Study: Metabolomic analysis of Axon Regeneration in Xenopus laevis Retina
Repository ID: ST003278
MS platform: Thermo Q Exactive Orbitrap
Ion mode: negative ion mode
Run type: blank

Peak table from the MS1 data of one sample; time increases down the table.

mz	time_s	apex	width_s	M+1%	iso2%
158.8457	621	3.0e3	20	-	-
203.9465	621	2.1e3	22	-	-
126.8798	621	2.1e3	20	-	-
180.8778	621	1.0e3	9	-	-
125.8981	621	6.3e2	50	-	-
160.8416	626	6.8e3	8	-	-
87.6950	626	8.0e2	37	-	-
87.6967	627	8.3e2	19	-	-
162.8381	629	4.0e4	9	-	-
174.9552	629	2.5e4	6	-	-
105.0180	629	2.3e4	6	-	-
80.9735	629	2.1e4	5	-	-
82.9706	629	8.3e3	6	-	-
92.0057	629	4.6e3	6	-	-
87.6991	629	6.2e2	20	-	-
191.9455	629	5.8e2	16	-	-
126.9347	629	5.0e2	23	-	-
157.8709	630	4.5e3	16	-	-
162.9023	630	2.8e2	9	-	-
155.8731	632	1.1e4	8	-	-
178.8796	632	2.2e3	16	-	-
159.8684	632	1.6e3	19	-	-
248.9602	633	6.6e3	22	-	-
119.9458	633	1.5e3	20	-	-
148.0066	633	6.3e2	16	-	-
80.9735	635	1.7e4	6	-	-
164.8351	635	1.5e4	6	-	-
127.0001	635	1.2e4	9	-	-
102.9555	635	3.4e3	6	-	-
332.9453	635	1.2e3	14	-	-
193.9177	635	5.7e2	11	-	-
168.9884	635	5.2e2	22	-	-
210.9621	635	5.0e2	14	-	-
134.8637	636	3.2e4	17	-	-
134.8648	636	2.2e4	19	-	-
136.8619	636	1.5e4	14	-	-
157.8699	636	3.2e3	6	-	-
123.9008	636	1.6e3	44	-	-
180.8777	636	1.3e3	9	-	-
142.8956	636	1.1e3	19	-	-
789.2281	636	8.1e2	14	-	-
256.0492	636	7.9e2	13	-	-
176.8164	636	6.9e2	20	-	-
105.0180	638	4.0e4	8	-	-
174.9552	638	3.1e4	8	3	-
172.0871	638	2.6e4	19	10	-
119.0337	638	2.2e4	9	-	-
188.9710	638	2.0e4	9	6	-
180.9722	638	1.7e4	6	3	-
190.9277	638	1.7e4	9	-	-
170.8699	638	1.4e4	9	-	-
204.9434	638	1.3e4	9	5	-
172.8670	638	9.0e3	9	-	-
242.9432	638	6.0e3	20	-	-
158.9775	638	5.7e3	9	-	-
189.9308	638	5.1e3	9	-	-
136.8608	638	4.6e3	14	-	-
129.9746	638	4.5e3	9	-	-
194.9880	638	4.3e3	9	-	-
262.9759	638	3.4e3	16	-	-
218.0929	638	2.7e3	9	-	-
170.9433	638	2.7e3	14	-	-
182.8959	638	2.5e3	27	-	-
330.9635	638	2.2e3	13	-	-
141.0158	638	1.9e3	39	-	-
170.8323	638	1.8e3	26	-	-
146.9649	638	1.7e3	27	-	-
196.9463	638	1.6e3	17	-	-
344.9790	638	1.4e3	22	-	-
96.9683	638	1.3e3	16	-	-
232.9143	638	1.2e3	23	-	-
172.9403	638	1.2e3	19	-	-
209.0037	638	1.2e3	17	-	-
264.9343	638	1.1e3	17	-	-
310.9309	638	9.6e2	8	-	-
228.9936	638	9.4e2	8	-	-
398.9508	638	9.0e2	16	-	-
197.9625	638	8.1e2	20	-	-
164.9561	638	8.0e2	22	-	-
121.9428	638	5.4e2	14	-	-
87.6957	638	5.3e2	73	-	-
333.9050	638	4.6e2	14	-	-
182.9877	638	3.9e2	16	-	-
225.7953	639	8.8e2	17	-	-
105.9591	641	1.0e4	42	-	-
157.8714	641	5.1e3	13	-	-
223.7979	641	1.3e3	22	-	-
244.8065	641	6.5e2	9	-	-
160.8411	643	4.2e4	5	-	-
208.9340	643	2.2e3	11	-	-
130.9562	643	1.3e3	17	-	-
218.9629	643	1.2e3	17	-	-
120.0371	643	8.0e2	22	-	-
139.8959	643	5.8e2	28	-	-
92.0057	647	1.5e4	12	-	-
82.9528	647	7.1e3	12	-	-
94.9892	647	7.0e3	17	-	-
93.0066	647	5.9e3	16	-	-
107.9926	647	4.1e3	9	-	-
197.8072	647	4.0e3	13	-	-
195.8102	647	3.9e3	13	-	-
96.9588	647	3.1e3	20	-	-
84.9498	647	2.1e3	19	-	-
96.9863	647	2.1e3	16	-	-
75.0074	647	1.3e3	16	-	-
789.2611	647	8.7e2	20	-	-
91.8758	649	5.4e2	35	-	-
190.9277	650	4.1e4	9	-	-
164.8352	650	3.0e4	8	-	-
204.9435	650	2.8e4	12	-	-
134.8645	650	2.2e4	14	-	-
180.8988	650	1.2e4	12	-	-
421.2267	650	5.8e3	8	-	-
128.9584	650	5.7e3	8	-	-
194.9146	650	5.7e3	12	-	-
172.9933	650	4.7e3	23	-	-
272.9316	650	4.6e3	12	-	-
192.9282	650	2.7e3	25	-	-
218.0930	650	2.5e3	6	-	-
298.9430	650	2.4e3	15	-	-
137.0080	650	1.6e3	26	-	-
87.6963	650	8.8e2	21	-	-
119.0338	658	6.1e3	6	-	-
102.9556	658	1.6e3	8	-	-
87.6969	658	8.4e2	54	-	-
112.9843	659	4.3e4	6	-	-
160.8411	659	3.8e4	5	-	-
174.9552	659	1.2e4	6	-	-
164.8352	659	1.1e4	6	-	-
188.9710	659	6.1e3	6	-	-
180.9722	659	4.2e3	6	-	-
127.0001	659	3.7e3	6	-	-
164.9263	659	2.3e3	5	-	-
128.9584	659	1.8e3	6	-	-
316.9477	659	6.8e2	8	-	-
105.0180	669	4.4e3	9	-	-
82.9705	669	2.3e3	14	-	-
789.2635	670	6.5e2	12	-	-
134.8637	672	2.5e4	18	-	-
155.8731	673	1.2e4	9	-	-
174.9552	675	3.1e4	8	-	-
105.0180	675	1.2e4	6	-	-
159.8683	675	1.8e3	16	-	-
87.7012	675	8.9e2	9	-	-
125.8989	675	6.6e2	11	-	-
91.0023	676	3.1e4	8	-	-
160.8408	676	9.0e3	12	-	-
82.9527	676	3.3e3	11	-	-
789.2433	676	7.3e2	20	-	-
190.9277	678	4.1e4	14	-	-
172.0871	678	3.5e4	13	-	-
188.9710	678	1.9e4	8	-	-
105.9591	678	1.5e4	39	-	-
421.2266	678	6.5e3	19	19	-
242.9432	678	5.3e3	9	-	-
164.9264	678	5.0e3	20	-	-
157.8715	678	4.7e3	14	-	-
138.8590	678	4.4e3	13	-	-
129.9746	678	4.1e3	11	-	-
170.9434	678	3.1e3	6	-	-
286.9472	678	2.2e3	16	-	-
316.9478	678	2.1e3	14	-	-
217.9623	678	2.0e3	16	-	-
135.9698	678	1.9e3	8	-	-
326.9033	678	1.8e3	9	-	-
142.8955	678	1.6e3	17	-	-
340.9189	678	1.6e3	9	-	-
238.9312	678	1.5e3	11	-	-
187.0091	678	1.5e3	16	-	-
218.9629	678	1.4e3	19	-	-
205.9468	678	1.4e3	14	-	-
262.9027	678	1.4e3	16	-	-
232.9751	678	1.3e3	9	-	-
145.9407	678	1.3e3	8	-	-
208.9303	678	1.2e3	14	-	-
350.8742	678	1.1e3	11	-	-
142.9807	678	1.0e3	14	-	-
150.9244	678	9.2e2	14	-	-
159.9784	678	9.2e2	16	-	-
178.9481	678	8.2e2	14	-	-
250.8839	678	7.2e2	16	-	-
138.9058	678	7.2e2	14	-	-
217.0026	678	7.0e2	16	-	-
245.9471	678	6.6e2	14	-	-
184.9591	678	6.5e2	14	-	-
87.6988	678	6.3e2	36	-	-
191.9456	678	3.9e2	17	-	-
246.8046	678	3.7e2	8	-	-
102.9555	679	7.4e3	5	-	-
208.9394	679	1.5e3	9	-	-
116.9713	679	1.1e3	16	-	-
120.0371	679	1.0e3	16	-	-
107.9549	679	8.2e2	25	-	-
226.8010	679	5.4e2	8	-	-
195.8122	679	5.3e2	9	-	-
92.0057	683	1.5e4	9	-	-
93.0066	683	5.8e3	9	-	-
96.9588	683	2.7e3	13	-	-
265.1479	683	1.7e3	19	-	-
75.0074	683	1.2e3	11	-	-
